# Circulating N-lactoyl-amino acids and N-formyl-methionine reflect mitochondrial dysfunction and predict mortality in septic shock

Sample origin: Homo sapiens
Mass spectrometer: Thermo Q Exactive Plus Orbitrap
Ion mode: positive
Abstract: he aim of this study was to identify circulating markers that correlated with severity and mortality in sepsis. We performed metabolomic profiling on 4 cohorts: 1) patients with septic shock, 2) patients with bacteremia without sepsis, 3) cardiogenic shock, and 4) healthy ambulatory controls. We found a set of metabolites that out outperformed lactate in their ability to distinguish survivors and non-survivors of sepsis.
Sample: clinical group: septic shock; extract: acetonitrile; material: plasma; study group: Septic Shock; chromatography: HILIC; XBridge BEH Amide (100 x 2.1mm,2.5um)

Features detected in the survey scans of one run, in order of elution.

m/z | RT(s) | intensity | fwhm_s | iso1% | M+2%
116.090 | 503 | 1.0e5 | 28 | - | -
133.093 | 504 | 6.2e4 | 5 | - | -
133.092 | 504 | 5.8e4 | 19 | - | -
135.101 | 504 | 4.8e4 | 34 | - | -
99.067 | 505 | 7.7e4 | 351 | - | -
133.103 | 505 | 6.1e4 | 46 | - | -
116.075 | 505 | 5.2e4 | 33 | - | -
185.128 | 505 | 4.7e4 | 10 | - | -
130.123 | 514 | 1.8e5 | 11 | 9 | -
176.141 | 515 | 1.8e5 | 11 | - | -
197.126 | 515 | 1.2e5 | 10 | - | -
129.139 | 515 | 6.3e4 | 10 | - | -
158.118 | 515 | 5.3e4 | 15 | - | -
298.187 | 528 | 3.0e5 | 14 | 12 | -
147.077 | 542 | 5.6e5 | 104 | - | -
389.973 | 542 | 5.3e5 | 76 | 12 | -
331.054 | 542 | 5.2e5 | 67 | 13 | 7
159.149 | 542 | 3.1e5 | 28 | 9 | -
302.020 | 542 | 1.7e5 | 61 | 11 | -
324.002 | 542 | 1.1e5 | 72 | - | -
734.975 | 542 | 9.7e4 | 43 | - | -
471.976 | 542 | 7.4e4 | 56 | - | -
691.011 | 542 | 5.8e4 | 42 | 37 | -
393.057 | 542 | 4.6e4 | 66 | - | -
443.986 | 543 | 1.7e5 | 75 | 16 | -
367.991 | 544 | 1.2e6 | 73 | 11 | 2
235.093 | 544 | 8.9e5 | 70 | 9 | -
317.084 | 544 | 2.7e5 | 71 | - | -
344.014 | 544 | 2.7e5 | 51 | 13 | -
465.968 | 544 | 2.1e5 | 80 | - | -
383.965 | 544 | 2.0e5 | 69 | - | -
405.947 | 544 | 1.7e5 | 75 | 14 | -
89.035 | 544 | 1.4e5 | 473 | - | -
175.144 | 548 | 7.5e5 | 15 | - | -
147.113 | 549 | 1.2e6 | 9 | - | -
114.066 | 549 | 3.6e5 | 126 | - | -
487.951 | 549 | 1.6e5 | 82 | - | -
712.993 | 549 | 1.2e5 | 47 | - | -
363.036 | 549 | 1.1e5 | 52 | - | -
708.038 | 549 | 7.7e4 | 39 | - | -
365.996 | 549 | 7.3e4 | 72 | - | -
756.957 | 549 | 5.6e4 | 43 | - | -
445.969 | 551 | 6.3e4 | 79 | - | -
387.978 | 551 | 4.8e4 | 63 | - | -
154.061 | 551 | 4.7e4 | 86 | - | -
315.099 | 553 | 1.2e5 | 65 | - | -
315.095 | 553 | 8.7e4 | 47 | - | -
423.986 | 553 | 4.8e4 | 62 | - | -
147.113 | 558 | 9.3e5 | 8 | - | -
104.071 | 558 | 3.4e5 | 500 | - | -
467.951 | 558 | 4.7e4 | 91 | - | -
509.933 | 559 | 6.2e4 | 80 | - | -
147.113 | 568 | 7.8e5 | 9 | - | -
128.954 | 568 | 5.3e5 | 25 | - | -
147.113 | 577 | 7.8e5 | 83 | - | -
103.123 | 577 | 5.5e4 | 59 | - | -
257.074 | 586 | 6.0e4 | 224 | - | -
128.954 | 588 | 6.4e5 | 19 | - | -
128.954 | 597 | 7.0e5 | 9 | - | -
128.954 | 617 | 7.3e5 | 21 | - | -
128.954 | 638 | 7.8e5 | 44 | - | -
156.077 | 644 | 6.5e5 | 25 | - | -
116.071 | 646 | 6.5e5 | 103 | - | -
142.948 | 646 | 6.5e5 | 117 | - | -
142.948 | 665 | 6.7e5 | 16 | - | -
242.907 | 671 | 7.5e4 | 163 | - | -
142.948 | 675 | 7.2e5 | 105 | - | -
128.954 | 675 | 6.2e5 | 79 | - | -
300.892 | 675 | 1.0e5 | 168 | - | -
236.899 | 675 | 6.2e4 | 200 | - | -
298.903 | 675 | 5.8e4 | 240 | - | -
164.930 | 676 | 3.1e5 | 243 | - | -
158.922 | 676 | 8.7e4 | 320 | - | -
340.884 | 678 | 5.7e4 | 170 | - | -
220.925 | 684 | 3.2e5 | 213 | - | -
114.066 | 699 | 2.7e5 | 67 | - | -
262.907 | 699 | 1.1e5 | 187 | - | -
346.020 | 699 | 6.6e4 | 272 | - | -
156.077 | 726 | 4.0e5 | 18 | - | -
188.176 | 739 | 4.8e4 | 54 | - | -
114.066 | 751 | 2.5e5 | 16 | - | -
215.016 | 751 | 2.4e5 | 158 | - | -
214.032 | 754 | 1.6e5 | 171 | - | -
114.066 | 759 | 2.4e5 | 21 | - | -
114.066 | 781 | 2.2e5 | 11 | - | -
203.053 | 784 | 9.2e4 | 111 | - | -
122.081 | 788 | 1.0e6 | 20 | - | -
114.066 | 789 | 2.4e5 | 30 | - | -
288.196 | 796 | 4.9e4 | 121 | - | -
135.080 | 798 | 2.1e5 | 163 | - | -
119.086 | 801 | 1.9e5 | 164 | - | -
132.075 | 801 | 5.0e4 | 132 | - | -
126.055 | 806 | 1.2e5 | 190 | - | -
108.044 | 806 | 6.0e4 | 184 | - | -
198.944 | 808 | 2.5e5 | 120 | - | -
176.962 | 808 | 2.3e5 | 121 | - | -
180.087 | 808 | 1.2e5 | 163 | - | -
276.921 | 808 | 7.3e4 | 175 | - | -
106.068 | 808 | 6.5e4 | 179 | - | -
122.060 | 817 | 5.1e4 | 129 | - | -
186.107 | 817 | 4.7e4 | 151 | - | -
88.039 | 818 | 4.8e4 | 111 | - | -
124.039 | 827 | 7.3e4 | 225 | - | -
118.086 | 835 | 1.2e6 | 39 | - | -
224.965 | 835 | 1.1e5 | 79 | - | -
168.998 | 835 | 8.8e4 | 65 | - | -
290.906 | 835 | 7.5e4 | 71 | - | -
188.092 | 837 | 5.0e4 | 292 | - | -
208.991 | 841 | 9.9e5 | 80 | - | -
209.990 | 841 | 9.0e4 | 74 | - | -
161.024 | 843 | 3.7e5 | 70 | - | -
101.060 | 843 | 4.6e4 | 126 | - | -
214.090 | 845 | 2.9e5 | 108 | - | -
88.058 | 845 | 1.2e5 | 117 | - | -
274.932 | 845 | 1.1e5 | 72 | - | -
174.973 | 845 | 9.7e4 | 71 | - | -
100.039 | 845 | 8.2e4 | 235 | - | -
210.988 | 845 | 6.7e4 | 75 | - | -
96.995 | 845 | 5.8e4 | 68 | - | -
239.001 | 846 | 1.3e6 | 56 | - | -
254.975 | 846 | 3.3e5 | 72 | - | -
199.009 | 846 | 1.4e5 | 63 | - | -
240.000 | 846 | 1.1e5 | 63 | 22 | -
144.066 | 846 | 8.1e4 | 427 | - | -
501.199 | 846 | 6.0e4 | 120 | 32 | -
313.983 | 847 | 1.6e5 | 25 | 17 | 11
295.190 | 847 | 1.5e5 | 5 | - | -
382.200 | 847 | 9.2e4 | 64 | - | -
240.998 | 847 | 8.5e4 | 73 | - | -
167.037 | 847 | 8.2e4 | 54 | - | -
317.172 | 847 | 8.2e4 | 9 | - | -
316.979 | 847 | 5.2e4 | 76 | - | -
340.248 | 847 | 5.1e4 | 7 | - | -
317.942 | 847 | 5.0e4 | 26 | - | -
333.146 | 847 | 4.7e4 | 8 | - | -
191.073 | 848 | 3.3e5 | 24 | 7 | -
318.939 | 848 | 2.0e5 | 33 | 16 | 10
100.051 | 848 | 4.8e4 | 151 | - | -
189.058 | 850 | 2.9e5 | 26 | 9 | -
165.022 | 850 | 1.3e5 | 17 | - | -
194.118 | 851 | 4.1e5 | 14 | 12 | -
231.066 | 851 | 3.9e5 | 29 | 7 | -
134.118 | 851 | 8.7e4 | 22 | - | -
409.200 | 851 | 7.5e4 | 20 | - | -
245.024 | 851 | 7.3e4 | 29 | - | -
271.227 | 851 | 4.8e4 | 7 | - | -
229.050 | 852 | 5.0e5 | 17 | 6 | 4
259.061 | 852 | 1.1e5 | 59 | - | -
185.081 | 852 | 1.0e5 | 10 | - | -
338.163 | 852 | 8.1e4 | 14 | - | -
247.040 | 852 | 6.4e4 | 42 | - | -
202.108 | 852 | 5.7e4 | 26 | - | -
127.075 | 852 | 4.8e4 | 83 | - | -
172.133 | 854 | 1.6e5 | 9 | - | -
217.107 | 854 | 9.9e4 | 10 | - | -
126.066 | 854 | 9.8e4 | 27 | - | -
223.064 | 854 | 8.0e4 | 10 | - | -
120.011 | 854 | 7.8e4 | 97 | - | -
288.004 | 854 | 7.0e4 | 48 | - | -
109.101 | 854 | 6.0e4 | 16 | - | -
197.989 | 854 | 5.9e4 | 42 | - | -
192.088 | 854 | 5.2e4 | 23 | - | -
339.264 | 855 | 1.7e5 | 6 | - | -
108.056 | 855 | 6.2e4 | 19 | - | -
220.133 | 855 | 6.1e4 | 5 | - | -
135.067 | 855 | 5.2e4 | 21 | - | -
186.149 | 855 | 5.1e4 | 8 | - | -
276.196 | 856 | 1.2e6 | 6 | 18 | -
316.188 | 856 | 1.7e5 | 6 | 17 | -
327.008 | 856 | 1.1e5 | 8 | - | -
200.165 | 856 | 8.2e4 | 8 | - | -
332.162 | 856 | 4.8e4 | 6 | - | -
228.196 | 858 | 3.2e5 | 6 | 12 | -
120.056 | 858 | 2.4e5 | 16 | - | -
214.180 | 858 | 1.4e5 | 6 | - | -
329.005 | 858 | 1.3e5 | 8 | - | -
399.251 | 858 | 8.2e4 | 6 | - | -
137.071 | 858 | 6.8e4 | 18 | - | -
143.118 | 858 | 6.7e4 | 12 | - | -
149.082 | 858 | 6.7e4 | 16 | - | -
173.082 | 858 | 6.6e4 | 10 | - | -
294.206 | 858 | 6.5e4 | 5 | - | -
158.154 | 858 | 6.1e4 | 8 | - | -
199.169 | 858 | 5.2e4 | 12 | - | -
163.075 | 858 | 5.2e4 | 8 | - | -
95.086 | 858 | 4.8e4 | 29 | - | -
149.024 | 859 | 4.5e5 | 10 | 9 | -
279.159 | 859 | 2.2e5 | 9 | 18 | -
134.071 | 859 | 1.2e5 | 17 | - | -
415.212 | 859 | 1.2e5 | 8 | 30 | -
432.238 | 859 | 1.0e5 | 8 | 25 | -
288.253 | 859 | 1.0e5 | 10 | - | -
174.078 | 859 | 9.6e4 | 12 | - | -
473.265 | 859 | 5.2e4 | 6 | - | -
91.054 | 860 | 2.1e5 | 17 | - | -
205.086 | 860 | 1.2e5 | 10 | - | -
314.147 | 860 | 1.1e5 | 10 | - | -
262.238 | 860 | 1.1e5 | 8 | - | -
258.243 | 860 | 6.9e4 | 8 | - | -
290.269 | 861 | 8.9e5 | 8 | 17 | -
318.300 | 861 | 8.4e4 | 8 | - | -
353.266 | 861 | 6.8e4 | 8 | - | -
111.067 | 861 | 4.6e4 | 21 | - | -
256.264 | 863 | 1.6e5 | 6 | 18 | -
282.279 | 863 | 1.1e5 | 8 | 20 | -
110.071 | 864 | 2.7e5 | 64 | - | -
128.107 | 864 | 9.8e4 | 126 | - | -
381.298 | 864 | 5.8e4 | 8 | - | -
217.083 | 864 | 4.7e4 | 16 | - | -
125.107 | 865 | 1.5e5 | 9 | - | -
122.096 | 867 | 4.1e5 | 5 | 14 | -
230.248 | 867 | 5.0e4 | 6 | - | -
198.185 | 867 | 4.6e4 | 12 | - | -
281.048 | 868 | 3.5e5 | 56 | - | -
263.056 | 868 | 1.9e5 | 93 | - | -
263.038 | 868 | 1.3e5 | 45 | - | -
142.123 | 868 | 1.1e5 | 19 | - | -
258.279 | 868 | 9.8e4 | 9 | - | -
172.170 | 868 | 8.2e4 | 5 | - | -
278.903 | 868 | 5.5e4 | 157 | - | -
242.973 | 868 | 5.0e4 | 51 | - | -
302.940 | 868 | 4.6e4 | 77 | - | -
430.162 | 869 | 1.5e5 | 91 | - | -
297.022 | 869 | 8.3e4 | 61 | - | -
156.138 | 869 | 5.3e4 | 18 | - | -
274.274 | 871 | 1.6e5 | 6 | - | -
246.243 | 873 | 3.0e5 | 6 | 13 | -
261.077 | 873 | 1.0e5 | 65 | - | -
224.095 | 874 | 1.5e5 | 57 | - | -
337.049 | 874 | 5.3e4 | 38 | - | -
339.038 | 876 | 1.1e5 | 45 | 13 | -
396.916 | 876 | 1.1e5 | 49 | 23 | 15
315.068 | 876 | 9.8e4 | 40 | 22 | -
218.212 | 876 | 6.0e4 | 6 | - | -
139.123 | 877 | 1.3e5 | 9 | - | -
216.099 | 878 | 5.5e4 | 12 | - | -
304.300 | 881 | 1.3e5 | 9 | 21 | -
346.310 | 881 | 8.4e4 | 8 | - | -
348.326 | 882 | 9.1e4 | 6 | 24 | -
223.045 | 882 | 9.1e4 | 60 | - | -
230.248 | 883 | 3.6e5 | 6 | 14 | -
242.284 | 883 | 4.7e4 | 6 | - | -
391.961 | 885 | 8.8e4 | 52 | 30 | -
270.279 | 885 | 5.1e4 | 8 | - | -
97.076 | 886 | 9.6e4 | 31 | - | -
457.161 | 886 | 6.2e4 | 69 | - | -
202.217 | 887 | 1.5e5 | 5 | - | -
277.072 | 894 | 4.8e4 | 68 | - | -
289.071 | 895 | 1.5e5 | 70 | 12 | -
191.154 | 895 | 1.5e5 | 16 | 13 | -
199.001 | 895 | 6.6e4 | 29 | - | -
359.124 | 896 | 3.4e5 | 69 | 15 | -
330.098 | 896 | 9.7e4 | 72 | - | -
165.139 | 896 | 8.8e4 | 10 | - | -
400.888 | 898 | 7.7e4 | 56 | 24 | -
375.098 | 899 | 7.6e4 | 70 | - | -
177.139 | 900 | 2.2e5 | 12 | 11 | -
185.165 | 900 | 4.6e4 | 6 | - | -
137.107 | 902 | 2.9e5 | 13 | 9 | -
120.081 | 902 | 2.2e5 | 14 | 9 | -
122.081 | 911 | 9.1e5 | 14 | - | -
